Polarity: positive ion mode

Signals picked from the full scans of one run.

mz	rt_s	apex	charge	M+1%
523.300	673	6.1e1	-	-
469.239	676	1.0e2	-	-
334.252	677	7.1e1	-	-
487.253	678	1.9e2	1	28
335.264	680	1.5e2	-	-
478.299	681	6.6e2	1	27
522.322	683	2.0e2	-	-
520.343	684	1.7e3	1	32
579.293	684	1.2e2	-	-
452.250	684	5.8e1	-	-
335.266	687	1.2e2	1	31
353.276	689	1.6e2	1	29
537.309	689	7.1e1	-	-
333.250	695	6.4e1	-	-
279.240	698	7.6e1	-	-
496.345	704	5.8e1	-	-
113.967	707	5.4e1	-	-
522.298	709	5.8e1	-	-
528.414	712	5.3e1	-	-
484.391	714	1.1e2	-	-
445.321	715	8.3e1	-	-
366.332	715	7.7e1	-	-
380.335	715	6.8e1	-	-
423.337	715	5.7e1	-	-
401.294	716	1.5e2	1	30
440.365	716	1.1e2	-	-
379.309	716	1.0e2	-	-
335.280	716	1.9e2	-	-
357.269	716	1.2e2	-	-
396.339	717	8.7e1	-	-
454.378	717	5.9e1	-	-
357.266	718	1.1e2	-	-
366.327	718	7.3e1	-	-
410.357	719	7.8e1	-	-
424.367	719	7.4e1	-	-
496.346	724	5.0e2	1	29
380.338	725	6.7e1	-	-
445.318	726	6.2e1	-	-
445.325	727	6.3e1	-	-
366.332	727	5.6e1	-	-
523.366	729	6.0e1	-	-
440.368	732	6.4e1	-	-
357.267	732	6.8e1	-	-
445.318	732	5.9e1	-	-
139.990	736	5.7e1	-	-
139.993	738	5.6e1	-	-
522.362	745	2.5e2	1	38
141.965	746	5.2e1	-	-
158.965	747	5.2e1	-	-
139.989	751	5.4e1	-	-
429.327	769	5.2e1	-	-
139.991	782	6.7e1	-	-
337.279	784	1.5e2	1	26
417.245	792	5.1e1	-	-
337.280	796	1.0e2	-	-
539.202	798	7.4e1	-	-
483.280	799	6.6e1	-	-
270.100	799	5.1e1	-	-
311.262	801	4.2e2	1	26
465.267	801	1.6e2	1	33
447.258	802	1.3e2	-	-
483.277	807	5.7e1	-	-
302.983	809	5.5e1	-	-
312.263	810	9.1e1	-	-
312.268	815	8.9e1	-	-
539.198	816	8.1e1	-	-
483.282	816	5.2e1	-	-
505.260	821	6.8e1	-	-
483.277	824	5.4e1	-	-
336.333	824	5.1e1	-	-
139.991	832	7.3e1	-	-
143.963	836	5.9e1	-	-
184.988	841	6.5e1	-	-
279.234	845	2.9e2	-	-
352.330	845	6.2e1	-	-
280.241	847	6.4e1	-	-
448.259	848	8.5e1	-	-
539.196	849	9.4e1	-	-
466.272	849	8.8e1	-	-
311.266	850	1.0e2	-	-
270.100	850	8.1e1	-	-
465.267	851	3.1e2	-	-
447.256	851	2.9e2	1	27
311.261	851	9.7e1	-	-
143.965	856	5.1e1	-	-
505.258	859	7.5e1	-	-
143.961	860	5.4e1	-	-
143.965	861	5.1e1	-	-
448.256	865	6.4e1	-	-
541.204	865	6.0e1	-	-
466.277	866	6.7e1	-	-
466.269	868	6.9e1	-	-
313.278	869	1.4e2	-	-
539.195	869	9.6e1	-	-
243.889	869	5.3e1	-	-
311.262	870	8.7e1	-	-
256.267	874	2.2e2	1	20
139.990	874	8.5e1	-	-
539.204	874	8.4e1	-	-
466.272	874	6.8e1	-	-
139.991	875	7.8e1	-	-
270.103	875	5.7e1	-	-
637.313	879	5.1e2	-	-
654.339	879	7.8e1	-	-
659.296	879	5.9e1	-	-
639.315	879	5.4e1	-	-
143.964	882	5.4e1	-	-
448.256	883	6.4e1	-	-
539.198	883	7.0e1	1	41
448.264	885	6.1e1	-	-
505.259	885	7.9e1	-	-
270.102	888	5.1e1	-	-
466.272	890	5.9e1	-	-
541.200	891	6.1e1	-	-
337.172	899	1.2e2	-	-
354.339	899	7.7e1	-	-
505.260	900	6.0e1	-	-
339.175	901	5.1e1	-	-
284.918	904	5.1e1	-	-
308.302	905	1.0e2	-	-
115.969	905	5.6e1	-	-
313.279	906	8.5e1	1	30
507.276	906	6.3e1	-	-
112.017	907	4.2e2	-	-
112.520	908	8.7e1	-	-
113.017	908	8.2e1	-	-
143.964	909	1.0e2	-	-
100.014	910	6.3e1	-	-
139.991	910	1.9e2	-	-
141.986	911	9.2e1	-	-
184.989	912	1.1e2	-	-
243.890	913	1.0e2	-	-
111.523	913	1.5e2	-	-
100.510	914	2.2e2	-	-
507.269	914	6.8e1	-	-
140.996	915	7.6e1	-	-
182.966	915	7.0e1	-	-
111.017	916	7.7e2	-	-
115.967	916	5.0e1	-	-
507.277	917	6.2e1	-	-
559.137	917	1.2e2	1	49
593.282	918	2.9e2	1	38
371.104	918	9.3e1	1	38
582.217	918	6.0e1	1	59
145.960	921	5.0e1	-	-
144.986	922	5.2e1	-	-
334.314	923	1.0e2	-	-
141.986	923	8.5e1	-	-
243.889	929	8.0e1	-	-
334.314	931	6.5e1	-	-
182.966	931	6.3e1	-	-
144.986	931	5.4e1	-	-
140.999	932	6.0e1	-	-
184.989	938	8.3e1	-	-
338.348	939	1.8e2	1	29
243.886	939	6.4e1	-	-
182.971	939	5.0e1	-	-
141.986	940	6.4e1	-	-
144.986	940	5.6e1	-	-
406.337	941	7.4e1	-	-
141.981	943	6.3e1	-	-
395.225	946	1.7e2	1	30
395.229	946	2.0e2	1	26
144.988	950	6.4e1	-	-
144.985	954	6.1e1	-	-
284.296	956	7.8e2	-	-
285.303	956	2.1e2	1	11
580.593	957	5.5e1	-	-
592.587	957	5.0e1	-	-
578.573	958	5.5e1	-	-
143.964	958	5.3e1	-	-
250.185	959	7.9e1	-	-
228.201	959	6.2e1	-	-
311.315	960	1.1e3	1	16
310.740	960	1.5e2	-	-
619.619	960	1.5e2	1	53
310.817	960	8.9e1	-	-
367.292	960	5.1e1	-	-
275.282	960	5.1e1	-	-
293.290	961	2.4e2	1	23
564.553	961	5.1e1	-	-
200.169	962	5.2e1	-	-
139.992	965	6.0e1	-	-
336.323	970	1.4e3	-	-
337.334	970	4.9e2	-	-
319.305	970	4.0e2	1	25
290.218	970	7.2e1	-	-
268.235	970	5.3e1	-	-
580.581	970	5.0e1	-	-
634.165	975	1.4e2	-	-
635.160	975	1.3e2	-	-
628.205	975	1.2e2	1	59
144.986	978	9.5e1	-	-
643.309	984	5.6e1	-	-
610.191	985	7.5e1	-	-
101.073	988	1.3e2	-	-
324.332	991	2.2e2	1	30
803.551	999	1.9e2	1	50
413.272	999	8.6e2	1	29
391.288	999	5.9e2	-	-
